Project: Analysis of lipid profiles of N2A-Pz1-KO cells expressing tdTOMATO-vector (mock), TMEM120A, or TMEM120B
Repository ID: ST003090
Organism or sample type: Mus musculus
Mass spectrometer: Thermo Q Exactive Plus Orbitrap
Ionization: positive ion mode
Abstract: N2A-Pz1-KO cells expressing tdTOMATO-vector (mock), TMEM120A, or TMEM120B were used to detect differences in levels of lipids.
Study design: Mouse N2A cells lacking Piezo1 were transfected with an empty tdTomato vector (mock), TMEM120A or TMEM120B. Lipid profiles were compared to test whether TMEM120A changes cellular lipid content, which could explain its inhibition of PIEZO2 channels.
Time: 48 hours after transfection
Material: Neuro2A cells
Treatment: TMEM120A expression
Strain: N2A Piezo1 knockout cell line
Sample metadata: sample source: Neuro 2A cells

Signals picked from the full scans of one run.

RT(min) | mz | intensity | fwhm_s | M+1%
15.96 | 626.6073 | 7.9e5 | 11 | 46
15.96 | 755.6945 | 1.9e5 | 11 | -
15.96 | 654.6388 | 1.3e5 | 13 | 50
15.97 | 587.5363 | 7.5e5 | 11 | -
15.97 | 610.6128 | 3.6e5 | 11 | 51
15.98 | 857.7985 | 2.6e5 | 13 | 38
15.98 | 538.5553 | 1.3e5 | 15 | -
15.99 | 908.7903 | 1.9e5 | 12 | -
15.99 | 883.7786 | 1.5e5 | 11 | 40
16.00 | 780.7064 | 6.3e5 | 11 | 56
16.00 | 565.5546 | 5.3e5 | 11 | -
16.00 | 588.5398 | 2.9e5 | 11 | 25
16.00 | 652.6228 | 1.5e5 | 10 | 40
16.00 | 631.5627 | 1.4e5 | 10 | 46
16.00 | 861.7507 | 1.1e5 | 14 | -
16.00 | 887.7660 | 9.0e4 | 13 | -
16.00 | 856.7952 | 4.4e5 | 13 | -
16.00 | 882.8105 | 3.7e5 | 12 | 67
16.00 | 896.7897 | 3.1e5 | 14 | -
16.00 | 609.5816 | 1.1e5 | 12 | -
16.01 | 818.7220 | 4.9e5 | 12 | 54
16.01 | 909.7936 | 1.5e5 | 10 | -
16.01 | 613.5517 | 1.4e5 | 11 | 46
16.04 | 610.6029 | 9.9e4 | 11 | -
16.04 | 909.8292 | 9.0e4 | 13 | -
16.05 | 840.7639 | 4.8e5 | 12 | 62
16.05 | 564.5707 | 2.0e5 | 12 | 39
16.06 | 984.8340 | 6.9e5 | 19 | 65
16.06 | 807.7253 | 2.9e5 | 13 | -
16.06 | 868.7378 | 1.3e5 | 10 | 59
16.06 | 838.7845 | 2.9e5 | 11 | 58
16.06 | 680.5966 | 1.2e5 | 10 | -
16.06 | 884.7543 | 1.1e5 | 11 | -
16.08 | 1012.8602 | 1.9e5 | 38 | -
16.09 | 806.7220 | 5.1e5 | 13 | -
16.09 | 773.6618 | 3.9e5 | 11 | 49
16.09 | 885.6720 | 2.0e5 | 11 | -
16.09 | 553.5550 | 1.6e5 | 10 | 47
16.10 | 754.7276 | 2.8e5 | 12 | -
16.10 | 867.7829 | 1.5e5 | 12 | -
16.10 | 924.8572 | 1.3e5 | 12 | 72
16.11 | 898.7693 | 8.3e5 | 15 | 56
16.11 | 863.6899 | 1.7e5 | 11 | -
16.11 | 908.7478 | 1.4e5 | 11 | 77
16.11 | 575.5367 | 1.3e5 | 11 | 39
16.12 | 571.5847 | 5.0e5 | 11 | 23
16.12 | 689.5899 | 3.3e5 | 11 | 21
16.12 | 852.8003 | 2.8e5 | 13 | 59
16.12 | 903.7248 | 1.0e5 | 13 | 52
16.13 | 1010.8496 | 8.1e5 | 20 | 71
16.13 | 866.7794 | 2.7e5 | 12 | -
16.13 | 597.6002 | 1.7e5 | 12 | -
16.13 | 762.6027 | 1.6e5 | 12 | 48
16.13 | 894.7532 | 1.3e5 | 17 | 70
16.13 | 1055.8989 | 9.2e4 | 13 | -
16.13 | 780.7428 | 3.9e5 | 12 | 58
16.13 | 822.7530 | 3.7e5 | 5 | 62
16.13 | 864.8001 | 3.6e5 | 12 | 59
16.13 | 878.8159 | 3.4e5 | 14 | 61
16.13 | 844.7373 | 2.5e5 | 14 | 56
16.13 | 832.7374 | 2.5e5 | 14 | -
16.13 | 454.4975 | 2.4e5 | 11 | 33
16.13 | 886.6751 | 1.4e5 | 12 | 37
16.13 | 864.6933 | 1.1e5 | 11 | -
16.13 | 1036.8654 | 1.1e5 | 18 | 77
16.14 | 800.6806 | 3.3e5 | 11 | -
16.14 | 696.6188 | 2.9e5 | 10 | -
16.14 | 755.7307 | 1.7e5 | 12 | 28
16.14 | 695.6901 | 1.3e5 | 11 | 45
16.14 | 1032.8323 | 9.6e4 | 26 | -
16.14 | 896.7115 | 9.4e4 | 11 | -
16.15 | 688.5864 | 6.6e5 | 12 | -
16.16 | 596.5967 | 3.8e5 | 12 | -
16.16 | 925.7881 | 3.4e5 | 13 | -
16.16 | 723.6469 | 1.1e5 | 11 | -
16.17 | 799.6772 | 5.4e5 | 11 | -
16.17 | 712.7166 | 2.1e5 | 11 | -
16.17 | 806.7581 | 1.6e5 | 11 | -
16.17 | 535.5443 | 1.5e5 | 11 | -
16.17 | 833.7408 | 1.3e5 | 16 | -
16.18 | 552.5709 | 3.2e5 | 11 | 38
16.18 | 778.7061 | 2.7e5 | 11 | -
16.18 | 950.7991 | 2.4e5 | 16 | 66
16.19 | 924.7848 | 4.8e5 | 13 | -
16.19 | 825.6927 | 3.4e5 | 13 | -
16.19 | 722.6436 | 2.0e5 | 11 | -
16.19 | 699.5674 | 1.2e5 | 11 | -
16.19 | 578.5865 | 4.2e5 | 12 | -
16.19 | 904.8314 | 1.6e5 | 17 | 75
16.19 | 561.5598 | 9.4e4 | 12 | -
16.20 | 764.6905 | 3.1e5 | 11 | 57
16.20 | 870.7537 | 2.8e5 | 13 | 63
16.20 | 890.8156 | 1.9e5 | 11 | 66
16.20 | 779.7096 | 1.6e5 | 10 | -
16.20 | 713.7201 | 1.1e5 | 10 | -
16.21 | 782.7221 | 7.3e5 | 12 | -
16.21 | 826.6961 | 2.0e5 | 12 | -
16.22 | 738.6020 | 6.2e5 | 12 | 55
16.22 | 896.7689 | 3.7e5 | 22 | -
16.23 | 579.5899 | 1.8e5 | 10 | -
16.23 | 604.6019 | 1.1e5 | 11 | -
16.24 | 783.7254 | 4.2e5 | 12 | 25
16.24 | 682.6486 | 1.9e5 | 17 | 63
16.24 | 606.6535 | 1.6e5 | 11 | 51
16.24 | 926.8282 | 1.3e5 | 13 | -
16.24 | 709.6680 | 1.0e5 | 10 | -
16.25 | 884.8261 | 7.1e5 | 11 | -
16.25 | 726.6958 | 3.7e5 | 11 | -
16.25 | 856.7587 | 3.5e5 | 15 | 53
16.25 | 409.3822 | 2.9e5 | 11 | 37
16.25 | 890.7847 | 1.0e5 | 10 | -
16.25 | 924.8210 | 6.4e5 | 15 | -
16.25 | 714.6019 | 5.7e5 | 11 | 51
16.26 | 847.7563 | 8.4e5 | 13 | -
16.26 | 823.7540 | 1.1e5 | 3 | -
16.26 | 311.3301 | 1.1e5 | 10 | -
16.27 | 910.8417 | 5.6e5 | 12 | -
16.27 | 885.8296 | 4.4e5 | 11 | 31
16.27 | 897.7721 | 2.3e5 | 22 | -
16.28 | 727.6992 | 1.8e5 | 11 | -
16.28 | 708.6640 | 1.4e5 | 13 | -
16.28 | 915.7969 | 1.2e5 | 11 | -
16.29 | 925.8243 | 4.1e5 | 13 | -
16.29 | 752.7114 | 4.0e5 | 11 | 52
16.29 | 851.7084 | 1.5e5 | 11 | -
16.29 | 1156.1152 | 1.4e5 | 7 | 82
16.30 | 911.8451 | 3.7e5 | 11 | -
16.30 | 889.7818 | 1.5e5 | 12 | -
16.31 | 769.6676 | 3.8e5 | 9 | -
16.31 | 569.5770 | 2.4e5 | 10 | -
16.31 | 616.5709 | 1.6e5 | 9 | 26
16.31 | 936.8215 | 1.2e5 | 12 | 69
16.31 | 690.6028 | 9.3e4 | 9 | 46
16.32 | 638.6436 | 1.9e5 | 8 | 51
16.32 | 702.6019 | 1.6e5 | 12 | 54
16.32 | 566.5864 | 1.2e5 | 10 | -
16.32 | 778.7271 | 1.7e5 | 12 | -
16.33 | 593.5856 | 2.3e5 | 9 | 48
16.33 | 936.8572 | 1.8e5 | 11 | 60
16.33 | 770.6707 | 1.2e5 | 9 | -
16.33 | 708.6278 | 1.1e5 | 13 | 49
16.33 | 813.6946 | 9.6e4 | 10 | -
16.34 | 768.6642 | 6.4e5 | 9 | -
16.34 | 615.5673 | 3.7e5 | 8 | -
16.36 | 592.6016 | 1.1e5 | 13 | 60
16.38 | 801.6930 | 6.2e5 | 11 | 52
16.38 | 880.8312 | 5.3e5 | 12 | -
16.38 | 868.7949 | 1.8e5 | 11 | -
16.38 | 779.7297 | 9.5e4 | 13 | -
16.38 | 826.7758 | 9.2e4 | 11 | -
16.40 | 832.8063 | 8.3e5 | 12 | -
16.40 | 926.7998 | 5.5e5 | 16 | 68
16.40 | 867.8187 | 3.3e5 | 11 | 35
16.40 | 809.7777 | 2.7e5 | 16 | -
16.40 | 856.8215 | 1.1e5 | 12 | -
16.40 | 557.4555 | 9.1e4 | 12 | -
16.41 | 881.8345 | 3.3e5 | 12 | 33
16.41 | 799.7473 | 2.7e5 | 11 | 18
16.41 | 869.7981 | 1.1e5 | 12 | -
16.42 | 872.7684 | 6.0e5 | 17 | 62
16.42 | 385.3456 | 3.2e5 | 11 | -
16.42 | 621.9731 | 1.9e5 | 458 | -
16.42 | 844.8155 | 1.1e5 | 9 | -
16.43 | 866.8154 | 5.6e5 | 11 | -
16.43 | 922.7841 | 3.0e5 | 12 | 62
16.43 | 860.7683 | 2.9e5 | 16 | 57
16.43 | 885.8590 | 1.8e5 | 11 | 67
16.43 | 833.8093 | 1.5e5 | 11 | -
16.43 | 570.5464 | 1.4e5 | 11 | 40
16.43 | 794.7429 | 9.6e4 | 16 | -
16.44 | 367.3352 | 2.4e5 | 16 | 33
16.44 | 1013.8686 | 1.2e5 | 24 | -
16.44 | 894.8111 | 1.2e5 | 10 | 61
16.44 | 898.8683 | 1.1e5 | 10 | -
16.45 | 598.6122 | 7.0e5 | 12 | 45
16.45 | 808.7745 | 4.6e5 | 15 | -
16.45 | 1039.8841 | 1.7e5 | 17 | 36
16.45 | 564.9881 | 1.5e5 | 457 | -
16.45 | 871.8438 | 1.1e5 | 12 | -
16.45 | 728.6167 | 3.1e5 | 16 | -
16.45 | 912.8834 | 1.1e5 | 9 | -
16.46 | 827.7085 | 8.7e5 | 14 | 62
16.46 | 906.8467 | 7.4e5 | 12 | -
16.46 | 793.7399 | 1.9e5 | 15 | -
16.46 | 843.8122 | 1.8e5 | 12 | -
16.46 | 908.8530 | 1.6e5 | 10 | 32
16.46 | 523.4713 | 1.4e5 | 11 | -
16.46 | 833.7455 | 1.3e5 | 11 | -
16.46 | 726.6714 | 1.2e5 | 13 | -
16.46 | 978.8312 | 9.2e4 | 15 | 61
16.47 | 892.8310 | 7.3e5 | 12 | 65
16.47 | 722.6557 | 2.4e5 | 15 | -
16.47 | 752.6959 | 1.7e5 | 14 | -
16.48 | 952.8157 | 3.3e5 | 13 | 60
16.48 | 1038.8808 | 1.9e5 | 21 | -
16.48 | 721.5729 | 1.3e5 | 13 | -
16.48 | 948.7998 | 1.3e5 | 11 | -
16.49 | 907.8500 | 4.6e5 | 12 | -
16.49 | 834.7878 | 2.4e5 | 12 | 50
16.49 | 744.6488 | 1.3e5 | 14 | -
16.50 | 386.3490 | 9.5e4 | 12 | -
16.51 | 722.6431 | 5.0e5 | 11 | -
16.51 | 918.8466 | 4.5e5 | 12 | 63
16.51 | 751.6926 | 3.2e5 | 16 | -
16.51 | 600.6188 | 9.0e4 | 9 | -
16.51 | 898.7844 | 6.8e5 | 13 | -
16.51 | 729.6201 | 1.4e5 | 17 | -
16.52 | 932.8624 | 4.3e5 | 13 | 67
16.53 | 580.6019 | 1.5e5 | 13 | 43
16.54 | 853.7237 | 7.1e5 | 14 | 61
16.54 | 899.7878 | 4.3e5 | 15 | -
16.54 | 723.6478 | 2.1e5 | 10 | -
16.54 | 855.7610 | 1.1e5 | 10 | -
16.55 | 925.8032 | 2.4e5 | 19 | -
16.55 | 630.6173 | 1.8e5 | 12 | -
16.56 | 884.7896 | 7.2e5 | 15 | 61
16.56 | 756.7336 | 2.7e5 | 12 | -
16.57 | 952.8521 | 5.2e5 | 15 | 64
16.57 | 838.8205 | 2.0e5 | 12 | -
16.57 | 481.4608 | 9.8e4 | 11 | -
16.57 | 810.7535 | 8.8e5 | 13 | 58
16.57 | 924.8000 | 4.0e5 | 18 | -
16.57 | 759.6824 | 2.3e5 | 11 | 60
16.57 | 911.8088 | 2.2e5 | 14 | -
16.57 | 606.6175 | 2.1e5 | 12 | 43
16.58 | 912.8574 | 5.7e5 | 11 | 61
16.58 | 958.8780 | 1.3e5 | 13 | 67
16.58 | 889.7453 | 1.1e5 | 14 | 56
16.59 | 854.7577 | 2.0e5 | 11 | -
16.59 | 944.8623 | 1.5e5 | 13 | 58
16.59 | 839.8238 | 1.1e5 | 11 | 35
16.59 | 631.6206 | 9.4e4 | 13 | -
16.60 | 824.8038 | 2.2e5 | 9 | 60
16.60 | 737.7004 | 1.8e5 | 11 | 72
16.61 | 509.4922 | 3.6e5 | 12 | 34
16.61 | 910.8053 | 3.2e5 | 16 | -
16.61 | 864.8359 | 1.8e5 | 13 | 63
16.61 | 957.8074 | 1.3e5 | 14 | 68
16.61 | 917.8127 | 1.1e5 | 12 | -
16.62 | 964.8522 | 1.3e5 | 13 | 64
16.63 | 830.7593 | 1.2e5 | 8 | 49
16.63 | 311.3302 | 9.0e4 | 10 | -
16.64 | 938.8729 | 3.6e5 | 12 | 71
16.64 | 879.7395 | 3.2e5 | 13 | 60
16.64 | 850.8188 | 2.1e5 | 9 | 61
16.64 | 535.5078 | 1.5e5 | 11 | 40
16.64 | 785.6980 | 3.1e5 | 10 | 50
16.65 | 595.6015 | 8.3e5 | 11 | -
16.65 | 841.7241 | 1.3e5 | 11 | -
16.65 | 880.7736 | 1.2e5 | 11 | 73
16.65 | 811.7143 | 1.1e5 | 12 | -
16.66 | 640.6593 | 4.2e5 | 10 | 47
16.66 | 763.7159 | 1.1e5 | 12 | -
16.66 | 594.6176 | 9.0e4 | 12 | -
16.67 | 862.7842 | 8.8e5 | 12 | 63
16.67 | 856.7735 | 2.0e5 | 11 | 64
16.69 | 615.6377 | 1.5e5 | 9 | -
16.70 | 596.6050 | 3.5e5 | 10 | 27
16.70 | 638.6434 | 2.1e5 | 11 | 50
16.71 | 888.7998 | 3.4e5 | 13 | -
16.71 | 693.5568 | 1.1e5 | 9 | 48
16.72 | 768.7427 | 1.5e5 | 10 | 52
16.73 | 894.8467 | 7.8e5 | 12 | -
16.73 | 909.8658 | 4.4e5 | 13 | -
16.73 | 896.8531 | 1.5e5 | 12 | -
16.74 | 905.7553 | 1.2e5 | 16 | -
16.75 | 954.8310 | 2.6e5 | 18 | 62
16.75 | 690.6079 | 1.3e5 | 8 | -
16.76 | 908.8625 | 7.1e5 | 12 | -
16.76 | 950.8154 | 2.4e5 | 11 | 64
16.76 | 910.8690 | 1.9e5 | 10 | -
16.76 | 833.7775 | 1.7e5 | 17 | -
16.76 | 551.5027 | 1.5e5 | 12 | 44
16.76 | 638.5858 | 1.4e5 | 16 | -
16.77 | 895.8500 | 5.3e5 | 11 | -
16.77 | 889.8031 | 2.4e5 | 13 | -
16.77 | 794.7582 | 2.1e5 | 12 | 53
16.77 | 922.8686 | 2.5e5 | 10 | 26
16.77 | 831.7306 | 1.9e5 | 10 | -
16.77 | 854.8026 | 1.4e5 | 13 | -
16.78 | 879.8149 | 7.1e5 | 15 | -
16.82 | 946.8779 | 7.2e5 | 12 | 63
16.82 | 980.8472 | 1.1e5 | 16 | -
16.82 | 486.3549 | 1.1e5 | 398 | -
16.83 | 921.8657 | 6.9e5 | 12 | -
16.83 | 832.7742 | 2.7e5 | 17 | -
16.83 | 962.9005 | 1.6e5 | 11 | 25
16.83 | 857.7460 | 3.0e5 | 11 | -
16.84 | 926.8154 | 6.6e5 | 11 | 65
16.84 | 905.8345 | 5.3e5 | 13 | -
16.84 | 530.4414 | 1.4e5 | 158 | -
16.84 | 669.5569 | 1.2e5 | 9 | -
16.84 | 577.5182 | 1.1e5 | 13 | -
16.85 | 665.6050 | 5.2e5 | 11 | 25
16.85 | 961.8971 | 4.1e5 | 12 | -
16.86 | 972.8932 | 1.7e5 | 16 | -
16.87 | 626.6435 | 1.4e5 | 12 | -
16.88 | 960.8937 | 5.7e5 | 13 | -
16.89 | 986.9094 | 1.9e5 | 16 | -
16.89 | 719.5723 | 1.9e5 | 10 | 54
16.89 | 948.8847 | 1.7e5 | 11 | -
16.89 | 820.7736 | 1.5e5 | 13 | 50
16.89 | 632.6331 | 9.2e4 | 11 | -
16.89 | 941.8913 | 1.4e5 | 11 | -
16.89 | 980.8831 | 1.3e5 | 17 | -
16.89 | 917.7769 | 9.5e4 | 18 | 58
16.90 | 912.8205 | 6.2e5 | 16 | 58
16.91 | 838.7845 | 6.7e5 | 13 | 62
16.91 | 882.7890 | 5.9e5 | 11 | 61
16.91 | 716.6235 | 2.4e5 | 9 | -
16.92 | 867.8555 | 3.9e5 | 12 | 34
16.92 | 952.8311 | 2.4e5 | 16 | -
16.92 | 981.8864 | 1.1e5 | 16 | 60
16.93 | 765.7318 | 5.3e5 | 12 | 55
16.93 | 853.8391 | 4.2e5 | 11 | -
16.94 | 537.5234 | 8.0e5 | 13 | 45
16.94 | 510.4955 | 3.2e5 | 12 | 21
16.94 | 940.8882 | 2.1e5 | 12 | -
16.94 | 973.8968 | 1.4e5 | 11 | -
16.94 | 987.9124 | 1.3e5 | 16 | -
16.95 | 907.7707 | 4.1e5 | 15 | 66
16.96 | 787.7135 | 7.9e5 | 11 | 55
16.96 | 852.8355 | 6.8e5 | 11 | -
16.96 | 938.8363 | 2.1e5 | 19 | 72
16.96 | 523.4713 | 1.8e5 | 11 | 37
16.96 | 953.8339 | 1.6e5 | 15 | -
16.96 | 854.8421 | 1.3e5 | 11 | -
16.96 | 840.7909 | 1.3e5 | 13 | -
16.96 | 966.9037 | 1.2e5 | 12 | 73
16.96 | 608.6330 | 1.0e5 | 12 | -
16.96 | 913.7603 | 9.4e4 | 10 | -
16.96 | 866.8520 | 6.4e5 | 12 | -
16.96 | 908.8046 | 5.5e5 | 12 | 68
16.97 | 509.4921 | 8.9e5 | 12 | -
16.97 | 878.8509 | 7.8e5 | 12 | 60
16.97 | 892.8674 | 6.9e5 | 12 | 69
16.97 | 510.5601 | 1.5e5 | 11 | -
16.98 | 814.7324 | 5.6e5 | 12 | 33
16.98 | 791.7472 | 4.5e5 | 11 | 58
17.00 | 563.5389 | 5.1e5 | 12 | 39
17.00 | 696.5757 | 4.8e5 | 11 | 28
17.00 | 837.8088 | 3.7e5 | 12 | 30
17.01 | 890.8154 | 8.0e5 | 12 | -
17.01 | 858.7893 | 4.2e5 | 12 | 58
17.01 | 535.5077 | 4.0e5 | 12 | 42
17.01 | 811.7861 | 3.1e5 | 14 | 16
17.01 | 719.6519 | 2.6e5 | 10 | 29
17.01 | 673.5908 | 1.3e5 | 9 | 57
17.01 | 614.5860 | 1.3e5 | 9 | 48
17.01 | 549.4870 | 9.4e4 | 13 | 45
17.01 | 589.5544 | 9.1e4 | 15 | -
17.02 | 934.8202 | 1.0e5 | 12 | 71
17.02 | 619.5414 | 2.3e5 | 10 | 57
17.02 | 668.6336 | 2.0e5 | 7 | -
17.02 | 889.7605 | 9.4e4 | 12 | -
17.03 | 891.8188 | 5.0e5 | 12 | -
17.03 | 718.6486 | 5.0e5 | 9 | -
17.03 | 817.7624 | 1.7e5 | 11 | 56
17.05 | 863.8242 | 1.9e5 | 13 | -
17.06 | 839.7447 | 5.4e5 | 12 | 56
17.06 | 904.8663 | 3.4e5 | 11 | 56
17.06 | 918.8828 | 2.7e5 | 13 | 68
17.06 | 366.2635 | 2.5e5 | 424 | -
17.06 | 669.6365 | 1.5e5 | 6 | 31
17.07 | 928.8310 | 7.7e5 | 19 | 69
17.07 | 836.7996 | 7.6e5 | 16 | -
17.07 | 884.8049 | 7.2e5 | 11 | 64
17.07 | 716.6334 | 2.8e5 | 13 | 58
17.07 | 917.8345 | 1.9e5 | 15 | -
17.08 | 982.8622 | 1.2e5 | 16 | -
17.08 | 923.8813 | 3.9e5 | 11 | -
17.10 | 640.6590 | 3.9e5 | 10 | 47
17.11 | 936.8938 | 6.0e5 | 11 | 65
17.11 | 797.7773 | 1.9e5 | 11 | 40
17.12 | 857.7553 | 8.7e5 | 12 | 55
17.12 | 916.8309 | 3.0e5 | 15 | -
17.12 | 882.8336 | 1.1e5 | 13 | -
17.13 | 924.8844 | 1.5e5 | 12 | -
17.13 | 832.8582 | 1.4e5 | 11 | 63
17.13 | 678.6171 | 1.0e5 | 10 | -
17.14 | 922.8779 | 6.4e5 | 12 | -
17.14 | 796.7739 | 3.9e5 | 11 | -
17.15 | 395.3664 | 1.5e5 | 13 | 34
17.15 | 962.9094 | 7.2e5 | 12 | 70
17.15 | 949.8969 | 4.9e5 | 12 | -
17.16 | 822.7895 | 6.3e5 | 13 | 60
17.16 | 859.7617 | 1.5e5 | 13 | -
17.16 | 368.3387 | 1.2e5 | 11 | -
17.17 | 907.8479 | 5.8e5 | 13 | -
17.17 | 672.5758 | 4.4e5 | 11 | -
17.17 | 865.7605 | 1.1e5 | 17 | -
17.18 | 885.7772 | 2.9e5 | 11 | 21
17.19 | 948.8936 | 7.9e5 | 12 | -
17.19 | 988.9249 | 3.6e5 | 12 | -
17.19 | 367.3354 | 3.6e5 | 12 | -
17.19 | 694.6490 | 3.4e5 | 11 | 60
17.20 | 671.5724 | 8.8e5 | 12 | -
17.20 | 950.8996 | 1.7e5 | 11 | 30
17.20 | 579.5339 | 9.7e4 | 12 | -
17.21 | 673.5786 | 1.2e5 | 10 | -
